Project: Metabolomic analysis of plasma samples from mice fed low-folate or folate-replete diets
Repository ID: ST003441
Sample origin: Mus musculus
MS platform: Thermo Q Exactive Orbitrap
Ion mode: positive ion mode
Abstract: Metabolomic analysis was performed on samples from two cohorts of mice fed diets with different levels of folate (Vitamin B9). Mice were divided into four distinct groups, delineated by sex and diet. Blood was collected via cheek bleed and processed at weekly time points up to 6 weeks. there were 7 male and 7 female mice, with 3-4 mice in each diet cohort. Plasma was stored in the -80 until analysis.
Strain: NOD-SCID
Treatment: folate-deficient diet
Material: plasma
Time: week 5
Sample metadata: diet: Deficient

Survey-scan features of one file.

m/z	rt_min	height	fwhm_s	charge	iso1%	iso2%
92.713	2.21	2.3e5	7	-	-	-
412.209	2.23	8.0e5	14	-	-	-
286.201	2.23	7.6e5	6	-	-	-
197.128	2.23	4.5e5	12	-	-	-
811.665	2.23	3.9e5	30	1	60	-
91.970	2.23	3.2e5	10	-	-	-
785.646	2.23	2.0e5	13	-	-	-
176.092	2.25	1.1e6	22	-	-	-
109.101	2.25	2.7e5	14	-	-	-
231.170	2.25	2.5e5	22	-	-	-
186.113	2.25	2.3e5	16	-	-	-
92.637	2.25	2.2e5	19	-	-	-
191.159	2.25	2.1e5	10	-	-	-
92.675	2.25	2.1e5	12	-	-	-
112.076	2.25	2.0e5	36	-	-	-
270.103	2.25	1.8e5	10	-	-	-
279.134	2.27	7.6e5	35	-	-	-
621.564	2.27	6.1e5	9	-	-	-
87.063	2.27	4.4e5	15	-	-	-
162.091	2.27	2.9e5	23	-	-	-
636.555	2.27	2.8e5	6	-	-	-
171.076	2.27	2.4e5	23	-	-	-
610.539	2.27	2.3e5	32	-	-	-
117.070	2.27	1.9e5	15	-	-	-
92.844	2.27	1.8e5	40	-	-	-
194.085	2.29	3.6e5	12	-	-	-
338.342	2.29	3.2e5	17	-	-	-
933.959	2.29	2.8e5	13	-	-	-
534.296	2.29	2.7e5	12	-	-	-
212.149	2.31	8.0e5	13	-	-	-
841.067	2.31	2.6e5	10	-	-	-
430.380	2.31	2.2e5	21	-	-	-
820.620	2.31	1.5e5	13	-	-	-
205.086	2.31	1.5e5	7	-	-	-
212.177	2.33	1.5e5	16	-	-	-
166.086	2.35	7.9e5	26	-	-	-
621.314	2.35	5.4e5	13	-	-	-
836.411	2.35	4.8e5	10	-	-	-
731.605	2.35	2.7e5	32	-	-	-
184.070	2.35	1.7e5	9	-	-	-
796.618	2.35	1.6e5	15	-	-	-
190.086	2.35	1.4e5	25	-	-	-
166.053	2.35	1.4e5	12	-	-	-
206.140	2.35	1.3e5	7	-	-	-
208.097	2.37	8.6e5	25	-	-	-
176.128	2.37	8.0e5	15	-	-	-
90.177	2.37	2.9e5	41	-	-	-
902.392	2.37	1.6e5	12	-	-	-
590.322	2.37	1.2e5	9	-	-	-
87.175	2.39	5.2e5	7	-	-	-
84.620	2.39	3.3e5	6	-	-	-
840.732	2.39	3.1e5	11	-	-	-
758.623	2.39	3.0e5	7	-	-	-
92.732	2.39	2.3e5	21	-	-	-
261.189	2.39	2.2e5	15	-	-	-
171.138	2.39	2.1e5	55	-	-	-
146.118	2.39	2.0e5	21	-	-	-
97.065	2.39	1.3e5	19	-	-	-
240.084	2.41	7.6e5	22	-	-	-
251.150	2.41	7.0e5	18	-	-	-
271.238	2.41	5.1e5	15	-	-	-
842.735	2.41	3.3e5	11	-	-	-
164.084	2.41	1.8e5	11	-	-	-
332.331	2.41	1.7e5	33	-	-	-
290.269	2.41	1.7e5	6	-	-	-
144.066	2.41	1.3e5	11	-	-	-
758.496	2.43	2.9e5	29	-	-	-
184.133	2.43	2.2e5	41	-	-	-
218.085	2.43	1.6e5	13	-	-	-
101.071	2.43	1.6e5	25	-	-	-
792.552	2.43	1.6e5	13	-	-	-
98.984	2.43	1.6e5	5	-	-	-
174.113	2.45	6.6e5	30	-	-	-
818.604	2.45	1.9e5	26	-	-	-
170.118	2.45	1.6e5	14	-	-	-
198.053	2.45	1.3e5	8	-	-	-
136.108	2.45	1.3e5	12	-	-	-
222.053	2.45	1.3e5	7	-	-	-
181.026	2.46	7.3e5	15	-	-	-
905.593	2.46	2.3e5	32	-	-	-
912.478	2.46	2.1e5	13	-	-	-
816.639	2.46	1.9e5	19	-	-	-
212.014	2.46	1.3e5	16	-	-	-
747.572	2.46	1.2e5	18	-	-	-
151.112	2.46	1.0e5	5	-	-	-
155.082	2.46	1.0e5	8	-	-	-
189.641	2.46	1.0e5	14	-	-	-
176.038	2.48	4.0e5	28	-	-	-
126.055	2.48	2.3e5	9	-	-	-
634.340	2.48	1.5e5	13	-	-	-
119.086	2.48	1.1e5	14	-	-	-
260.186	2.50	1.1e6	36	-	-	-
87.175	2.50	4.1e5	18	-	-	-
87.287	2.50	2.1e5	9	-	-	-
314.180	2.50	1.6e5	8	-	-	-
184.070	2.50	1.5e5	33	-	-	-
139.050	2.50	1.3e5	9	-	-	-
766.536	2.50	1.1e5	18	-	-	-
91.054	2.52	4.4e5	16	-	-	-
193.159	2.52	1.8e5	15	-	-	-
843.070	2.52	1.7e5	18	-	-	-
163.075	2.52	1.3e5	15	-	-	-
212.085	2.54	2.9e5	9	-	-	-
126.074	2.54	2.7e5	37	-	-	-
758.623	2.54	2.3e5	13	-	-	-
185.092	2.54	1.6e5	5	-	-	-
73.076	2.56	1.7e5	124	-	-	-
144.102	2.56	1.7e5	52	-	-	-
815.693	2.56	1.6e5	26	-	-	-
125.082	2.56	1.5e5	8	-	-	-
900.797	2.56	1.3e5	12	-	-	-
429.270	2.56	1.3e5	6	-	-	-
134.027	2.58	2.4e5	29	-	-	-
97.076	2.58	1.4e5	16	-	-	-
216.123	2.58	1.3e5	12	-	-	-
237.149	2.58	1.1e5	9	-	-	-
135.107	2.60	3.8e5	13	-	-	-
102.091	2.60	3.3e5	8	-	-	-
502.293	2.60	1.2e5	8	-	-	-
150.027	2.62	3.0e5	43	-	-	-
84.620	2.62	2.9e5	58	-	-	-
434.334	2.62	1.3e5	8	-	-	-
136.076	2.62	1.2e5	19	-	-	-
124.076	2.62	9.4e4	11	-	-	-
621.564	2.64	2.6e5	13	-	-	-
227.184	2.64	2.3e5	15	-	-	-
87.287	2.64	1.8e5	25	-	-	-
89.842	2.64	1.8e5	53	-	-	-
183.102	2.64	1.8e5	14	-	-	-
123.964	2.64	1.8e5	20	-	-	-
454.293	2.64	1.8e5	12	-	-	-
173.117	2.64	1.4e5	14	-	-	-
171.102	2.64	1.2e5	11	-	-	-
89.953	2.64	9.1e4	6	-	-	-
244.191	2.66	4.7e5	13	-	-	-
251.037	2.66	3.1e5	9	-	-	-
176.071	2.66	1.8e5	29	-	-	-
447.347	2.66	1.5e5	160	-	-	-
249.185	2.66	1.4e5	27	-	-	-
198.185	2.66	1.4e5	15	-	-	-
820.619	2.66	1.4e5	26	-	-	-
228.123	2.66	9.9e4	9	-	-	-
186.113	2.66	8.9e4	11	-	-	-
168.123	2.68	8.9e5	15	-	-	-
132.102	2.68	8.6e5	19	-	-	-
135.096	2.68	4.0e5	28	-	-	-
329.005	2.68	2.9e5	134	-	-	-
86.096	2.68	2.6e5	22	-	-	-
135.144	2.68	2.6e5	31	-	-	-
152.071	2.68	2.1e5	29	-	-	-
91.971	2.68	2.0e5	28	-	-	-
283.175	2.68	2.0e5	16	-	-	-
821.587	2.68	1.9e5	36	-	-	-
192.131	2.68	1.8e5	20	-	-	-
92.045	2.68	1.8e5	12	-	-	-
150.121	2.68	1.6e5	42	-	-	-
229.199	2.68	1.2e5	9	-	-	-
767.576	2.68	1.2e5	11	-	-	-
747.607	2.68	1.1e5	7	-	-	-
78.174	2.68	1.0e5	23	-	-	-
906.598	2.68	1.0e5	13	-	-	-
195.085	2.70	4.8e5	27	-	-	-
828.550	2.70	3.3e5	58	1	62	-
85.065	2.70	2.8e5	9	-	-	-
887.562	2.70	2.3e5	44	-	-	-
189.149	2.70	2.3e5	178	-	-	-
183.113	2.70	1.4e5	15	-	-	-
856.581	2.70	1.4e5	8	-	-	-
769.556	2.70	1.3e5	7	-	-	-
272.150	2.72	1.9e5	48	-	-	-
353.207	2.72	1.5e5	31	-	-	-
213.113	2.72	1.4e5	12	-	-	-
243.134	2.72	1.3e5	18	-	-	-
690.562	2.72	1.3e5	22	-	-	-
137.096	2.72	1.2e5	34	-	-	-
156.102	2.74	2.4e5	31	-	-	-
864.575	2.74	1.7e5	65	-	-	-
206.139	2.74	1.5e5	13	-	-	-
902.393	2.74	1.2e5	8	-	-	-
116.071	2.76	7.4e5	35	-	-	-
76.039	2.76	6.2e5	28	-	-	-
202.103	2.76	5.4e5	19	-	-	-
136.062	2.76	1.3e5	11	-	-	-
885.367	2.76	1.2e5	25	-	-	-
202.146	2.76	1.2e5	11	-	-	-
109.076	2.76	1.1e5	5	-	-	-
95.060	2.78	1.0e6	245	-	-	-
226.068	2.78	8.2e5	31	-	-	-
181.097	2.78	5.9e5	22	-	-	-
186.076	2.78	3.8e5	28	-	-	-
135.061	2.78	1.9e5	19	-	-	-
136.101	2.78	1.8e5	24	-	-	-
155.070	2.78	1.5e5	54	-	-	-
838.558	2.78	1.5e5	13	-	-	-
729.590	2.78	1.3e5	26	-	-	-
153.132	2.78	1.3e5	19	-	-	-
365.207	2.80	4.7e5	188	-	-	-
127.039	2.80	4.6e5	12	-	-	-
91.054	2.80	4.4e5	13	-	-	-
85.065	2.80	4.3e5	6	-	-	-
131.070	2.80	3.2e5	14	-	-	-
88.039	2.80	2.0e5	31	-	-	-
139.087	2.80	2.0e5	20	-	-	-
116.017	2.80	1.7e5	20	-	-	-
740.522	2.80	1.4e5	24	-	-	-
244.227	2.80	1.4e5	41	-	-	-
199.108	2.80	1.2e5	9	-	-	-
771.571	2.80	9.7e4	15	-	-	-
203.178	2.82	5.8e5	14	-	-	-
84.508	2.82	4.7e5	13	-	-	-
246.187	2.82	3.1e5	14	-	-	-
628.537	2.82	2.1e5	69	-	-	-
875.787	2.82	1.6e5	9	-	-	-
736.575	2.82	1.5e5	31	-	-	-
190.098	2.82	1.5e5	27	-	-	-
226.107	2.82	1.4e5	12	-	-	-
218.111	2.82	1.2e5	17	-	-	-
184.097	2.82	1.2e5	33	-	-	-
102.091	2.84	1.1e6	14	-	-	-
245.095	2.84	1.1e6	21	1	16	-
111.055	2.84	3.3e5	79	-	-	-
160.097	2.84	2.8e5	34	-	-	-
423.183	2.84	2.0e5	53	-	-	-
898.783	2.84	1.6e5	6	-	-	-
98.071	2.86	8.2e5	6	-	-	-
126.103	2.86	7.8e5	7	-	-	-
203.178	2.86	6.2e5	11	-	-	-
110.071	2.86	3.6e5	7	-	-	-
101.071	2.86	2.5e5	8	-	-	-
137.082	2.86	1.7e5	12	-	-	-
785.647	2.86	1.7e5	33	-	-	-
366.210	2.86	1.6e5	6	-	-	-
98.060	2.86	1.3e5	11	-	-	-
169.122	2.86	1.2e5	12	-	-	-
199.097	2.86	1.0e5	12	-	-	-
202.193	2.88	4.7e5	18	-	-	-
202.199	2.88	2.0e5	12	-	-	-
92.732	2.88	1.7e5	22	-	-	-
127.087	2.88	1.5e5	13	-	-	-
154.045	2.88	9.0e4	20	-	-	-
123.091	2.90	1.8e5	9	-	-	-
136.087	2.90	1.7e5	27	-	-	-
257.099	2.90	1.7e5	7	-	-	-
744.587	2.90	1.6e5	33	-	-	-
115.075	2.90	1.6e5	128	-	-	-
212.128	2.90	1.5e5	32	-	-	-
225.069	2.90	1.3e5	9	-	-	-
252.144	2.90	1.2e5	20	-	-	-
98.984	2.90	1.1e5	18	-	-	-
217.107	2.92	1.0e6	38	-	-	-
204.187	2.92	7.2e5	6	-	-	-
202.255	2.92	5.6e5	20	-	-	-
87.063	2.92	2.8e5	8	-	-	-
831.570	2.92	1.6e5	38	-	-	-
901.802	2.92	1.3e5	19	-	-	-
896.768	2.92	1.1e5	12	-	-	-
175.087	2.94	8.1e5	28	-	-	-
251.103	2.94	5.9e5	24	-	-	-
173.081	2.94	4.4e5	20	-	-	-
155.107	2.94	4.3e5	191	-	-	-
208.155	2.94	3.4e5	24	-	-	-
138.066	2.94	1.4e5	12	-	-	-
413.213	2.94	1.3e5	27	-	-	-
173.137	2.94	1.3e5	26	-	-	-
84.081	2.94	1.2e5	9	-	-	-
130.065	2.96	1.1e6	40	-	-	-
235.119	2.96	7.2e5	18	1	14	-
206.175	2.96	5.2e5	17	-	-	-
157.170	2.96	3.0e5	41	-	-	-
123.019	2.96	2.3e5	13	-	-	-
125.060	2.96	1.7e5	15	-	-	-
213.113	2.96	1.5e5	31	-	-	-
185.117	2.96	1.3e5	30	-	-	-
816.639	2.96	1.2e5	15	-	-	-
87.622	2.96	9.5e4	12	-	-	-
402.212	2.97	9.5e5	14	1	17	-
118.065	2.97	3.5e5	26	-	-	-
155.082	2.97	2.7e5	18	-	-	-
314.180	2.97	1.6e5	35	-	-	-
265.118	2.97	1.3e5	8	-	-	-
116.016	2.97	1.2e5	7	-	-	-
92.082	2.97	1.2e5	13	-	-	-
766.536	2.97	9.1e4	6	-	-	-
127.050	2.99	6.1e5	15	-	-	-
124.052	2.99	5.5e5	13	-	-	-
105.034	2.99	5.4e5	19	-	-	-
192.069	2.99	5.4e5	18	-	-	-
181.061	2.99	1.4e5	21	-	-	-
79.041	2.99	1.4e5	7	-	-	-
174.058	2.99	1.3e5	18	-	-	-
157.097	2.99	1.3e5	23	-	-	-
420.331	2.99	1.3e5	11	-	-	-
137.108	2.99	1.2e5	109	-	-	-
180.102	2.99	1.1e5	11	-	-	-
730.537	2.99	1.1e5	14	-	-	-
204.187	3.01	4.2e5	5	-	-	-
83.049	3.01	2.5e5	22	-	-	-
252.106	3.01	1.3e5	11	-	-	-
219.195	3.01	1.3e5	41	-	-	-
824.555	3.01	9.6e4	7	-	-	-
144.066	3.03	7.6e5	25	-	-	-
180.066	3.03	4.8e5	18	-	-	-
842.735	3.03	2.8e5	40	-	-	-
80.049	3.03	2.4e5	23	-	-	-
200.084	3.03	2.1e5	14	-	-	-
90.177	3.03	1.9e5	19	-	-	-
225.110	3.03	1.7e5	17	-	-	-
287.269	3.03	1.6e5	19	-	-	-
841.400	3.03	1.5e5	7	-	-	-
87.286	3.03	1.4e5	7	-	-	-
92.602	3.03	1.2e5	17	-	-	-
146.063	3.03	1.2e5	12	-	-	-
97.076	3.03	1.0e5	13	-	-	-
92.676	3.03	1.0e5	48	-	-	-
190.050	3.05	1.1e6	19	-	-	-
280.154	3.05	5.3e5	23	1	23	-
123.059	3.05	3.5e5	8	-	-	-
836.545	3.05	2.8e5	121	-	-	-
92.046	3.05	2.7e5	102	-	-	-
87.063	3.05	2.2e5	5	-	-	-
912.480	3.05	2.0e5	24	-	-	-
758.639	3.05	2.0e5	15	-	-	-
92.639	3.05	1.6e5	13	-	-	-
92.082	3.05	1.4e5	15	-	-	-
84.508	3.07	4.1e5	9	-	-	-
840.399	3.07	1.7e5	20	3	101	-
146.060	3.07	1.5e5	38	-	-	-
149.096	3.07	1.4e5	14	-	-	-
873.772	3.07	1.2e5	19	-	-	-
237.123	3.07	1.2e5	11	-	-	-
98.060	3.07	1.0e5	13	-	-	-
765.523	3.07	1.0e5	9	-	-	-
538.388	3.07	9.6e4	6	-	-	-
150.058	3.09	5.9e5	15	-	-	-
135.096	3.09	3.1e5	30	-	-	-
177.066	3.09	2.7e5	17	-	-	-
123.049	3.09	2.6e5	8	-	-	-
264.123	3.09	1.8e5	20	-	-	-
758.496	3.09	1.8e5	38	-	-	-
175.048	3.09	1.4e5	6	-	-	-
212.080	3.09	1.2e5	9	-	-	-
219.175	3.09	1.1e5	37	-	-	-
198.113	3.09	1.0e5	20	-	-	-
205.097	3.11	4.2e5	15	-	-	-
212.085	3.11	3.8e5	74	-	-	-
159.092	3.11	3.6e5	18	-	-	-
220.108	3.11	2.1e5	19	-	-	-
888.569	3.11	1.5e5	24	-	-	-
211.169	3.11	1.3e5	36	-	-	-
804.738	3.11	1.2e5	9	-	-	-
229.097	3.13	4.6e5	17	-	-	-
804.404	3.13	1.8e5	11	-	-	-
176.118	3.13	1.4e5	12	-	-	-
191.053	3.13	1.3e5	15	-	-	-
122.060	3.13	1.3e5	32	-	-	-
277.118	3.13	1.2e5	12	-	-	-
135.055	3.13	1.2e5	15	-	-	-
86.060	3.15	6.9e5	18	-	-	-
188.071	3.15	6.4e5	18	-	-	-
239.175	3.15	2.7e5	23	-	-	-
140.034	3.15	2.7e5	17	-	-	-
125.096	3.15	2.5e5	30	-	-	-
203.058	3.15	2.0e5	15	-	-	-
143.082	3.15	1.7e5	31	-	-	-
836.745	3.15	1.4e5	31	-	-	-
794.566	3.15	1.3e5	28	-	-	-
366.210	3.15	1.2e5	91	-	-	-
140.118	3.15	1.2e5	70	-	-	-
769.591	3.15	9.6e4	33	-	-	-
212.106	3.17	3.3e5	26	-	-	-
135.108	3.17	2.6e5	15	-	-	-
171.121	3.17	2.1e5	25	-	-	-
135.081	3.17	1.6e5	32	-	-	-
157.052	3.17	1.2e5	12	-	-	-
228.123	3.17	1.1e5	28	-	-	-
92.602	3.17	1.1e5	31	-	-	-
256.264	3.17	1.0e5	9	-	-	-
792.588	3.17	1.0e5	32	-	-	-
729.589	3.17	9.6e4	8	-	-	-
394.189	3.17	9.3e4	11	-	-	-
132.081	3.17	8.8e4	13	-	-	-
142.123	3.19	7.5e5	26	-	-	-
201.102	3.19	6.7e5	20	-	-	-
233.113	3.19	2.2e5	40	-	-	-
87.063	3.19	2.0e5	7	-	-	-
174.055	3.19	1.7e5	12	-	-	-
147.984	3.19	1.4e5	49	-	-	-
775.392	3.19	1.4e5	9	-	-	-
154.086	3.21	1.1e6	14	1	13	-
836.077	3.21	6.3e5	36	-	-	-
192.087	3.21	4.8e5	14	-	-	-
188.128	3.21	4.8e5	25	-	-	-
202.050	3.21	3.3e5	14	-	-	-
841.066	3.21	2.4e5	12	-	-	-
184.170	3.21	2.3e5	33	-	-	-
126.055	3.21	2.2e5	17	-	-	-
240.143	3.21	1.8e5	34	-	-	-
271.319	3.21	1.8e5	74	-	-	-
92.732	3.21	1.3e5	5	-	-	-
208.108	3.21	1.0e5	9	-	-	-
